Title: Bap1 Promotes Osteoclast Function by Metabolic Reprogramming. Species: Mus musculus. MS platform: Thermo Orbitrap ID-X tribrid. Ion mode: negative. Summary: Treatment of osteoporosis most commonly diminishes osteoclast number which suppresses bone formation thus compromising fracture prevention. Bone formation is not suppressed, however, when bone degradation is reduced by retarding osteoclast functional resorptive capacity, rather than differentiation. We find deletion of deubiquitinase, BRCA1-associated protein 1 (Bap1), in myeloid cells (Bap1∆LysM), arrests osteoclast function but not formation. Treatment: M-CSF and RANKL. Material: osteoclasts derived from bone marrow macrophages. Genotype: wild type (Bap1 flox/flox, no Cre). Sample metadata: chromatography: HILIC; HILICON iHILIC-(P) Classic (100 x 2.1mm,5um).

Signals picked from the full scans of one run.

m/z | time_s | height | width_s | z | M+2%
130.051 | 89 | 1.5e5 | 7 | - | -
189.034 | 89 | 1.4e5 | 10 | - | -
304.151 | 89 | 1.4e5 | 5 | - | -
450.199 | 89 | 1.3e5 | 7 | 1 | -
386.204 | 89 | 1.3e5 | 8 | 1 | -
134.008 | 89 | 1.2e5 | 5 | - | -
442.231 | 89 | 1.2e5 | 7 | 1 | -
214.114 | 89 | 1.2e5 | 7 | - | -
400.220 | 89 | 1.1e5 | 17 | 1 | -
231.099 | 89 | 1.1e5 | 7 | - | -
375.188 | 89 | 1.1e5 | 7 | - | -
603.278 | 89 | 9.5e4 | 7 | 1 | -
508.242 | 89 | 9.4e4 | 7 | 1 | -
73.029 | 89 | 8.0e4 | 7 | - | -
221.122 | 89 | 7.3e4 | 10 | - | -
364.199 | 89 | 6.9e4 | 7 | - | -
341.183 | 89 | 6.9e4 | 10 | - | -
358.198 | 89 | 6.3e4 | 8 | - | -
443.251 | 89 | 6.2e4 | 7 | - | -
215.129 | 89 | 6.1e4 | 5 | - | -
94.981 | 90 | 6.1e5 | 8 | - | -
89.024 | 90 | 4.4e5 | 5 | - | -
307.112 | 90 | 2.7e5 | 7 | 1 | -
569.251 | 90 | 8.6e4 | 5 | - | -
228.127 | 90 | 8.0e4 | 5 | - | -
89.025 | 95 | 2.3e6 | 7 | - | -
134.047 | 95 | 6.8e4 | 8 | - | -
89.024 | 101 | 4.2e6 | 9 | 1 | -
134.047 | 101 | 6.2e4 | 12 | - | -
241.083 | 102 | 6.2e4 | 12 | 1 | -
203.104 | 104 | 2.8e5 | 7 | - | -
187.042 | 104 | 8.7e4 | 8 | 1 | -
94.981 | 106 | 6.8e5 | 7 | - | -
89.024 | 109 | 3.4e6 | 10 | - | -
173.093 | 109 | 5.2e5 | 12 | 1 | 1
203.104 | 109 | 4.9e5 | 12 | 1 | -
152.002 | 111 | 3.1e6 | 5 | 1 | 7
94.981 | 112 | 7.1e5 | 13 | - | -
307.112 | 112 | 2.8e5 | 17 | 1 | 5
405.178 | 112 | 1.5e5 | 19 | 1 | -
112.986 | 112 | 9.6e4 | 56 | - | -
228.127 | 112 | 7.8e4 | 20 | - | -
106.981 | 114 | 1.3e5 | 15 | - | -
345.178 | 114 | 1.2e5 | 20 | - | -
386.204 | 114 | 1.1e5 | 20 | 1 | -
94.981 | 119 | 7.8e5 | 12 | - | -
244.130 | 119 | 2.8e5 | 29 | - | -
128.035 | 123 | 3.4e5 | 5 | 1 | -
94.981 | 124 | 7.6e5 | 9 | - | -
253.131 | 124 | 7.0e4 | 17 | 1 | -
255.233 | 126 | 3.1e5 | 37 | - | -
76.970 | 128 | 6.3e4 | 75 | - | -
128.035 | 129 | 1.5e6 | 19 | 1 | 1
94.981 | 129 | 7.5e5 | 7 | - | -
91.022 | 129 | 1.1e5 | 14 | - | -
89.024 | 133 | 2.4e5 | 12 | - | -
166.054 | 136 | 8.5e4 | 78 | - | -
146.046 | 138 | 1.0e5 | 21 | 1 | -
237.088 | 138 | 6.2e4 | 40 | 1 | -
94.981 | 140 | 7.9e5 | 10 | - | -
128.035 | 147 | 8.2e5 | 9 | - | -
89.024 | 148 | 1.1e5 | 19 | - | -
78.919 | 148 | 6.5e4 | 15 | - | -
134.047 | 152 | 2.8e6 | 14 | 1 | -
266.090 | 152 | 2.6e5 | 14 | 1 | -
309.095 | 152 | 9.1e4 | 12 | 1 | -
80.917 | 152 | 8.4e4 | 19 | - | -
107.036 | 152 | 7.2e4 | 14 | 1 | -
326.111 | 152 | 6.1e4 | 10 | 1 | -
94.981 | 153 | 7.0e5 | 7 | - | -
94.981 | 157 | 7.3e5 | 10 | - | -
112.052 | 157 | 1.3e5 | 14 | 1 | -
91.040 | 157 | 6.1e4 | 10 | - | -
112.986 | 159 | 9.6e4 | 33 | 1 | -
230.115 | 159 | 7.1e4 | 57 | 1 | -
94.981 | 160 | 7.6e5 | 7 | - | -
255.233 | 160 | 3.1e5 | 31 | - | -
166.054 | 160 | 7.9e4 | 14 | - | -
243.062 | 160 | 6.8e4 | 9 | - | -
116.928 | 164 | 7.9e4 | 17 | - | -
116.928 | 166 | 8.4e4 | 23 | - | -
251.079 | 167 | 2.9e5 | 14 | 1 | -
243.062 | 169 | 7.3e5 | 12 | 1 | 1
111.020 | 169 | 3.9e5 | 9 | 1 | -
134.895 | 169 | 2.0e5 | 5 | - | -
94.981 | 171 | 7.5e5 | 23 | - | -
279.039 | 173 | 8.5e5 | 17 | 1 | 33
96.970 | 173 | 1.5e5 | 12 | - | -
134.895 | 176 | 3.7e5 | 44 | - | -
136.892 | 179 | 1.2e5 | 12 | - | -
94.981 | 183 | 5.8e5 | 9 | - | -
98.967 | 183 | 7.4e4 | 14 | - | -
94.981 | 186 | 5.9e5 | 7 | - | -
96.970 | 188 | 1.8e5 | 9 | - | -
136.892 | 188 | 9.9e4 | 12 | - | -
94.981 | 192 | 5.0e5 | 5 | - | -
128.035 | 192 | 1.7e5 | 7 | - | -
136.892 | 192 | 8.3e4 | 24 | - | -
94.981 | 195 | 5.0e5 | 10 | - | -
96.970 | 197 | 2.5e5 | 16 | - | -
112.986 | 197 | 1.0e5 | 9 | - | -
164.072 | 199 | 8.4e5 | 12 | 1 | -
94.981 | 199 | 5.4e5 | 43 | - | -
200.048 | 200 | 6.8e4 | 21 | - | -
159.077 | 200 | 6.8e4 | 12 | - | -
98.967 | 202 | 1.1e5 | 9 | - | -
208.935 | 202 | 7.3e4 | 21 | - | -
96.970 | 204 | 2.6e5 | 7 | - | -
208.935 | 209 | 8.4e4 | 12 | - | -
96.970 | 216 | 3.1e5 | 10 | 1 | 40
159.077 | 216 | 1.7e5 | 21 | 1 | -
152.048 | 218 | 1.0e5 | 10 | 1 | 26
267.074 | 225 | 1.6e7 | 17 | 1 | 1
303.050 | 225 | 3.7e6 | 19 | 1 | 32
571.130 | 225 | 9.2e5 | 12 | 1 | 30
572.133 | 225 | 1.7e5 | 8 | - | -
535.155 | 225 | 1.1e5 | 10 | 1 | -
189.088 | 225 | 8.0e4 | 21 | - | -
130.087 | 226 | 2.0e6 | 10 | 1 | 1
135.031 | 226 | 2.4e5 | 12 | 1 | -
268.071 | 226 | 1.8e5 | 17 | 1 | -
267.065 | 226 | 1.0e5 | 15 | - | -
267.070 | 228 | 4.8e5 | 13 | - | -
267.082 | 228 | 1.1e5 | 12 | 1 | 23
303.046 | 228 | 7.4e4 | 17 | - | -
130.087 | 230 | 2.4e6 | 10 | 1 | -
96.970 | 231 | 3.6e5 | 8 | - | -
166.064 | 231 | 7.8e4 | 25 | 1 | 42
96.970 | 235 | 4.1e5 | 7 | - | -
189.088 | 235 | 1.6e5 | 10 | 1 | -
208.935 | 236 | 6.8e4 | 20 | - | -
96.970 | 238 | 3.9e5 | 7 | - | -
94.981 | 238 | 3.0e5 | 17 | - | -
130.087 | 240 | 8.2e5 | 9 | - | -
112.986 | 240 | 1.3e5 | 44 | - | -
128.035 | 240 | 8.1e4 | 19 | - | -
98.967 | 241 | 1.7e5 | 32 | - | -
266.090 | 243 | 2.6e5 | 12 | 1 | -
302.066 | 243 | 1.3e5 | 12 | 1 | 31
130.087 | 245 | 6.8e5 | 9 | - | -
98.967 | 245 | 1.8e5 | 5 | - | -
258.075 | 245 | 6.1e4 | 10 | 1 | 28
256.060 | 247 | 6.4e5 | 12 | 1 | 32
94.981 | 247 | 2.4e5 | 14 | - | -
493.752 | 253 | 8.2e4 | 7 | 2 | -
96.970 | 255 | 4.6e5 | 7 | - | -
523.241 | 255 | 1.5e5 | 9 | 1 | 6
148.044 | 255 | 1.1e5 | 5 | 1 | 7
278.055 | 257 | 2.1e5 | 10 | 1 | 30
267.099 | 259 | 7.5e4 | 10 | 1 | -
148.044 | 260 | 2.0e5 | 7 | 1 | 4
242.115 | 260 | 1.9e5 | 9 | 1 | -
184.020 | 260 | 1.8e5 | 10 | 1 | 30
686.141 | 260 | 7.1e4 | 9 | - | -
98.967 | 262 | 2.3e5 | 22 | - | -
112.986 | 262 | 1.7e5 | 19 | - | -
342.567 | 262 | 1.1e5 | 9 | - | -
242.044 | 266 | 7.1e4 | 7 | - | -
173.057 | 269 | 9.7e4 | 9 | - | -
203.083 | 269 | 8.9e4 | 9 | 1 | -
187.098 | 269 | 6.7e4 | 9 | - | -
319.097 | 272 | 1.3e6 | 7 | 1 | 4
96.970 | 272 | 5.6e5 | 43 | 1 | 39
205.083 | 272 | 4.2e5 | 5 | 1 | -
360.071 | 272 | 2.5e5 | 9 | - | -
128.035 | 272 | 1.5e5 | 31 | 1 | -
293.114 | 272 | 1.4e5 | 7 | 1 | -
330.167 | 272 | 7.6e4 | 15 | 1 | -
287.136 | 272 | 7.2e4 | 12 | 1 | -
145.062 | 272 | 6.4e4 | 7 | - | -
135.030 | 274 | 1.8e5 | 7 | 1 | -
386.114 | 274 | 7.1e4 | 7 | 1 | -
181.038 | 274 | 6.2e4 | 7 | - | -
112.986 | 276 | 2.2e5 | 19 | 1 | -
246.110 | 276 | 1.9e5 | 8 | - | -
225.099 | 276 | 1.0e5 | 7 | - | -
259.130 | 278 | 9.2e5 | 8 | 1 | -
216.099 | 278 | 4.8e5 | 7 | 1 | -
167.013 | 278 | 2.3e5 | 5 | - | -
175.072 | 278 | 2.2e5 | 5 | - | -
373.173 | 278 | 1.4e5 | 8 | 1 | -
232.094 | 278 | 1.1e5 | 8 | - | -
346.162 | 278 | 1.0e5 | 8 | 1 | -
387.188 | 278 | 9.8e4 | 8 | 1 | -
181.029 | 278 | 9.2e4 | 7 | - | -
403.183 | 278 | 7.9e4 | 8 | - | -
333.141 | 278 | 6.7e4 | 8 | 1 | -
162.982 | 278 | 6.4e4 | 31 | - | -
124.007 | 278 | 6.3e4 | 7 | - | -
165.040 | 279 | 3.1e5 | 5 | - | -
161.057 | 279 | 1.2e5 | 7 | - | -
262.105 | 279 | 7.4e4 | 8 | - | -
241.094 | 279 | 7.3e4 | 7 | - | -
348.123 | 279 | 6.6e4 | 7 | - | -
173.082 | 279 | 6.4e4 | 8 | - | -
305.045 | 281 | 3.0e5 | 8 | 1 | 4
167.021 | 281 | 2.1e5 | 7 | - | -
316.151 | 281 | 9.3e4 | 12 | 1 | -
116.072 | 283 | 1.0e6 | 9 | 1 | -
384.098 | 283 | 8.0e4 | 7 | 1 | -
202.083 | 283 | 7.8e4 | 8 | 1 | -
277.086 | 283 | 6.8e4 | 7 | - | -
740.893 | 283 | 6.4e4 | 7 | 2 | -
116.072 | 284 | 8.2e5 | 10 | 1 | -
245.043 | 284 | 7.8e5 | 5 | 1 | -
94.981 | 284 | 5.1e5 | 10 | - | -
114.056 | 284 | 2.7e5 | 7 | 1 | -
191.067 | 284 | 2.2e5 | 7 | - | -
91.022 | 284 | 8.6e4 | 10 | - | -
215.033 | 286 | 1.5e5 | 15 | - | -
195.051 | 286 | 9.9e4 | 7 | - | -
357.087 | 286 | 8.5e4 | 9 | 1 | -
166.054 | 286 | 6.7e4 | 9 | - | -
321.049 | 288 | 1.6e5 | 7 | 1 | -
89.024 | 288 | 6.6e4 | 9 | - | -
179.056 | 288 | 6.6e4 | 14 | 1 | -
94.981 | 289 | 5.6e5 | 9 | - | -
114.056 | 289 | 2.1e5 | 10 | - | -
157.037 | 289 | 6.7e4 | 10 | - | -
282.084 | 293 | 2.6e6 | 10 | 1 | 1
245.114 | 293 | 3.1e5 | 9 | 1 | -
255.233 | 293 | 3.0e5 | 32 | - | -
308.099 | 298 | 6.0e6 | 12 | 1 | 2
617.204 | 298 | 4.2e5 | 8 | 1 | 5
292.167 | 298 | 1.1e5 | 10 | 1 | -
344.075 | 298 | 1.1e5 | 7 | 1 | 27
618.207 | 298 | 8.1e4 | 8 | 1 | -
486.714 | 298 | 7.5e4 | 8 | 1 | -
94.981 | 300 | 5.8e5 | 31 | - | -
290.088 | 300 | 1.5e5 | 10 | 1 | -
285.643 | 300 | 1.3e5 | 8 | 2 | -
91.022 | 301 | 1.0e5 | 44 | - | -
166.054 | 301 | 6.4e4 | 17 | - | -
180.067 | 305 | 5.9e5 | 7 | 1 | -
78.959 | 307 | 1.3e6 | 5 | - | -
420.091 | 307 | 1.4e5 | 7 | 1 | -
222.978 | 308 | 1.1e6 | 5 | 1 | -
78.959 | 312 | 2.9e6 | 9 | - | -
111.988 | 312 | 7.1e4 | 15 | - | -
78.959 | 313 | 3.3e6 | 7 | - | -
222.978 | 313 | 2.2e6 | 10 | 1 | 1
334.970 | 313 | 3.8e5 | 15 | 1 | 2
190.951 | 313 | 2.0e5 | 10 | - | -
376.927 | 313 | 6.4e4 | 15 | 1 | 3
112.989 | 313 | 6.4e4 | 14 | - | -
286.188 | 315 | 1.6e5 | 14 | 1 | -
110.987 | 315 | 8.6e4 | 14 | - | -
110.985 | 317 | 7.3e6 | 17 | - | -
78.959 | 317 | 3.1e6 | 10 | - | -
258.182 | 317 | 2.6e5 | 12 | 1 | -
282.945 | 317 | 9.5e4 | 19 | - | -
343.995 | 317 | 6.2e4 | 12 | 1 | -
195.051 | 318 | 9.6e4 | 10 | 1 | -
110.985 | 322 | 3.2e6 | 10 | - | -
288.120 | 322 | 8.9e4 | 9 | 1 | -
355.235 | 324 | 1.0e5 | 9 | 1 | -
236.000 | 325 | 7.5e4 | 7 | - | -
124.007 | 332 | 1.5e7 | 8 | 1 | 5
249.022 | 332 | 1.8e6 | 8 | 1 | 7
499.052 | 332 | 7.4e5 | 8 | 1 | 10
624.067 | 332 | 1.9e5 | 10 | 1 | 23
79.957 | 332 | 1.4e5 | 15 | - | -
125.007 | 332 | 1.1e5 | 15 | - | -
749.084 | 332 | 9.3e4 | 10 | 1 | 25
749.075 | 332 | 8.8e4 | 10 | 1 | 26
125.011 | 334 | 3.3e5 | 15 | - | -
94.981 | 334 | 3.1e5 | 14 | - | -
106.981 | 334 | 6.7e4 | 10 | - | -
118.051 | 335 | 3.1e5 | 10 | 1 | -
124.011 | 335 | 8.0e4 | 10 | - | -
124.010 | 337 | 1.3e5 | 14 | 1 | 3
124.007 | 339 | 1.3e7 | 8 | 1 | -
471.071 | 341 | 8.4e5 | 7 | 1 | 2
346.055 | 342 | 5.7e6 | 10 | 1 | 1
693.120 | 342 | 8.7e4 | 9 | 1 | -
347.053 | 342 | 8.3e4 | 9 | - | -
89.024 | 342 | 6.3e4 | 15 | - | -
124.007 | 344 | 2.0e6 | 9 | - | -
272.173 | 344 | 9.6e4 | 10 | 1 | -
179.056 | 344 | 9.0e4 | 9 | 1 | -
324.094 | 346 | 2.2e5 | 9 | 1 | -
244.167 | 346 | 1.9e5 | 9 | 1 | -
91.022 | 346 | 1.0e5 | 46 | - | -
112.986 | 346 | 6.9e4 | 22 | - | -
146.046 | 347 | 9.7e5 | 5 | - | -
94.981 | 347 | 5.1e5 | 15 | - | -
88.040 | 349 | 2.8e5 | 7 | - | -
306.077 | 351 | 3.0e6 | 10 | 1 | 3
152.535 | 351 | 1.6e5 | 8 | 2 | -
146.046 | 352 | 5.3e6 | 10 | - | -
128.035 | 352 | 3.0e5 | 12 | 1 | 1
130.062 | 354 | 2.1e6 | 7 | 1 | -
88.040 | 354 | 1.7e6 | 7 | 1 | -
171.006 | 354 | 5.0e5 | 7 | 1 | -
102.056 | 354 | 2.0e5 | 8 | 1 | -
154.062 | 354 | 1.8e5 | 8 | 1 | -
403.149 | 356 | 2.8e5 | 8 | 1 | 2
152.996 | 356 | 6.1e4 | 7 | - | -
130.062 | 358 | 1.9e6 | 5 | 1 | -
88.041 | 358 | 1.6e6 | 7 | 1 | -
318.096 | 358 | 7.6e5 | 10 | 1 | 1
387.165 | 358 | 6.1e5 | 8 | 1 | 1
256.096 | 358 | 3.8e5 | 10 | 1 | -
108.013 | 358 | 2.6e5 | 9 | - | -
197.022 | 358 | 2.5e5 | 10 | 1 | -
242.080 | 358 | 9.8e4 | 10 | 1 | -
94.981 | 359 | 4.6e5 | 19 | - | -
88.040 | 361 | 7.9e5 | 7 | - | -
174.041 | 364 | 4.7e5 | 9 | 1 | 1
117.019 | 366 | 1.8e5 | 12 | 1 | -
132.030 | 368 | 2.4e6 | 10 | 1 | 1
131.046 | 368 | 1.9e5 | 12 | 1 | -
133.033 | 368 | 1.1e5 | 10 | 1 | -
145.062 | 370 | 1.3e6 | 10 | 1 | 1
662.101 | 370 | 4.0e5 | 10 | 1 | 3
112.040 | 370 | 1.5e5 | 16 | 1 | -
127.051 | 370 | 9.3e4 | 10 | 1 | -
190.018 | 371 | 1.2e5 | 14 | 1 | 4
341.109 | 373 | 8.6e4 | 9 | 1 | -
539.284 | 373 | 7.9e4 | 11 | 1 | -
329.030 | 375 | 7.3e5 | 9 | 1 | 1
164.011 | 375 | 4.3e5 | 11 | 2 | -
291.084 | 375 | 2.3e5 | 12 | 1 | 1
313.053 | 375 | 1.1e5 | 9 | 1 | 9
171.006 | 378 | 1.4e5 | 9 | 1 | -
255.233 | 380 | 2.2e5 | 12 | - | -
244.059 | 380 | 1.2e5 | 7 | 1 | -
323.028 | 382 | 1.6e6 | 11 | 1 | 1
74.025 | 382 | 1.5e5 | 11 | 1 | -
91.022 | 382 | 1.0e5 | 12 | - | -
96.970 | 382 | 7.9e4 | 18 | - | -
147.030 | 385 | 1.8e5 | 7 | 1 | -
104.035 | 385 | 1.2e5 | 12 | 1 | -
214.048 | 387 | 6.6e5 | 9 | 1 | 2
145.014 | 387 | 2.0e5 | 9 | 1 | -
352.996 | 389 | 1.1e5 | 9 | 1 | 50
214.048 | 391 | 1.5e6 | 7 | 1 | 1
94.981 | 391 | 3.6e5 | 11 | - | -
78.959 | 394 | 4.1e5 | 5 | - | -
194.946 | 394 | 3.6e5 | 5 | - | -
292.921 | 394 | 9.2e4 | 12 | - | -
96.970 | 400 | 6.5e6 | 12 | 1 | 1
292.923 | 400 | 1.7e6 | 9 | 1 | 1
158.925 | 400 | 2.3e5 | 9 | - | -
390.900 | 400 | 2.1e5 | 7 | - | -
78.959 | 401 | 1.1e6 | 10 | - | -
96.970 | 407 | 3.4e6 | 7 | - | -
78.959 | 407 | 5.7e5 | 7 | - | -
606.075 | 407 | 1.4e5 | 9 | 1 | 4
96.970 | 408 | 2.6e6 | 11 | - | -
96.969 | 410 | 2.1e6 | 5 | - | -
78.959 | 410 | 4.5e5 | 11 | - | -
91.022 | 410 | 7.5e4 | 12 | - | -
133.014 | 412 | 1.2e6 | 11 | 1 | 1
179.056 | 412 | 1.0e5 | 11 | 1 | -
237.989 | 412 | 7.6e4 | 9 | - | -
96.970 | 414 | 1.1e6 | 7 | - | -
140.012 | 414 | 5.1e5 | 9 | 1 | 1
613.139 | 416 | 2.4e5 | 9 | 1 | 2
216.135 | 417 | 6.7e4 | 5 | 1 | -
322.044 | 419 | 3.3e5 | 11 | 1 | 1
244.142 | 419 | 6.7e4 | 11 | 1 | -
216.135 | 421 | 1.4e5 | 7 | 1 | -
94.981 | 423 | 2.6e5 | 7 | - | -
91.022 | 423 | 9.4e4 | 7 | - | -
94.981 | 428 | 2.9e5 | 11 | - | -
260.137 | 428 | 7.8e4 | 11 | 1 | -
232.130 | 430 | 7.7e4 | 9 | 1 | -
445.053 | 434 | 8.9e4 | 9 | 1 | 2
96.970 | 436 | 2.4e5 | 11 | - | -
94.981 | 440 | 2.9e5 | 11 | - | -
94.981 | 443 | 2.7e5 | 7 | - | -
96.970 | 443 | 1.6e5 | 7 | - | -
565.047 | 445 | 4.2e5 | 9 | 1 | 2
362.050 | 449 | 5.6e5 | 9 | 1 | 1
274.141 | 449 | 7.9e4 | 11 | 1 | -
283.264 | 449 | 6.8e4 | 95 | - | -
91.022 | 451 | 1.0e5 | 17 | 1 | -
173.009 | 455 | 9.1e4 | 11 | 1 | -
94.981 | 456 | 2.7e5 | 9 | - | -
96.960 | 456 | 7.9e4 | 11 | - | -
91.022 | 458 | 1.1e5 | 45 | - | -
88.988 | 458 | 1.0e5 | 6 | - | -
88.988 | 464 | 7.0e5 | 9 | 1 | 1
96.960 | 466 | 1.0e5 | 13 | - | -
88.988 | 470 | 2.8e5 | 9 | - | -
96.960 | 470 | 2.2e5 | 7 | - | -
91.022 | 470 | 1.1e5 | 7 | - | -
94.981 | 471 | 2.2e5 | 9 | - | -
96.960 | 473 | 1.0e6 | 8 | - | -
96.960 | 477 | 9.9e5 | 9 | - | -
96.970 | 479 | 6.6e4 | 73 | - | -
611.144 | 488 | 1.2e6 | 9 | 1 | 4
305.069 | 488 | 3.7e5 | 9 | 2 | -
174.957 | 488 | 2.8e5 | 7 | - | -
255.233 | 488 | 2.0e5 | 20 | 1 | -
156.946 | 494 | 3.1e5 | 9 | - | -
191.020 | 501 | 1.8e6 | 7 | 1 | 1
156.946 | 501 | 3.9e5 | 7 | - | -
111.009 | 501 | 9.7e4 | 13 | 1 | -
